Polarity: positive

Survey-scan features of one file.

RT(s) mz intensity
1024 651.643 4.2e1
1024 561.511 3.6e1
1024 570.450 3.2e1
1024 728.689 2.8e1
1024 355.278 1.7e1
1024 727.685 1.5e1
1025 655.583 4.2e1
1025 708.495 3.2e1
1025 712.654 3.1e1
1025 424.358 2.9e1
1025 729.618 2.4e1
1025 495.456 2.2e1
1025 654.699 1.5e1
1025 384.342 1.4e1
1025 633.450 1.3e1
1025 562.516 5.7e1
1025 591.560 5.5e1
1025 586.527 3.8e1
1025 522.490 3.8e1
1025 559.491 3.3e1
1025 523.487 3.1e1
1025 541.420 2.2e1
1025 702.522 1.9e1
1026 567.546 4.9e1
1026 706.696 4.7e1
1026 112.086 2.8e1
1026 533.482 2.8e1
1026 758.719 2.4e1
1026 633.600 5.7e1
1026 702.660 5.4e1
1026 643.581 4.8e1
1026 694.679 4.8e1
1026 722.707 4.5e1
1026 684.614 4.4e1
1026 750.699 1.9e1
1026 689.510 1.5e1
1027 704.674 5.0e1
1027 629.565 3.9e1
1027 584.598 3.6e1
1027 443.335 3.5e1
1027 217.109 3.0e1
1027 703.688 2.8e1
1027 511.491 2.3e1
1027 512.399 1.8e1
1027 656.601 5.3e1
1027 575.513 5.2e1
1027 546.478 4.0e1
1027 512.513 4.0e1
1027 627.555 3.9e1
1027 520.477 3.8e1
1027 723.665 3.0e1
1027 544.465 2.7e1
1027 494.468 2.5e1
1027 341.261 2.3e1
1027 414.262 1.9e1
1027 489.326 1.7e1
1027 149.025 1.5e1
1028 563.529 5.2e1
1028 567.557 5.2e1
1028 551.529 4.7e1
1028 740.673 2.5e1
1028 706.684 5.8e1
1028 642.584 5.4e1
1028 661.627 5.2e1
1028 657.604 4.6e1
1028 357.262 4.2e1
1028 543.446 2.6e1
1028 103.957 2.5e1
1028 273.168 2.4e1
1028 755.671 1.8e1
1029 688.659 5.7e1
1029 603.542 5.5e1
1029 682.640 5.2e1
1029 671.610 5.1e1
1029 553.531 5.0e1
1029 528.531 2.8e1
1029 542.434 2.7e1
1029 452.400 2.1e1
1029 527.539 2.1e1
1029 704.688 5.4e1
1029 561.508 4.6e1
1029 535.488 4.1e1
1029 714.672 3.5e1
1029 569.583 3.3e1
1029 446.322 1.6e1
1030 534.496 4.6e1
1030 670.613 4.4e1
1030 716.677 4.3e1
1030 730.695 4.2e1
1030 537.509 4.1e1
1030 700.664 4.0e1
1030 505.435 2.1e1
1030 713.674 1.7e1
1030 149.021 1.5e1
1031 614.560 5.0e1
1031 399.309 3.8e1
1031 506.455 2.7e1
1031 749.709 2.3e1
1031 504.446 2.0e1
1031 551.516 5.5e1
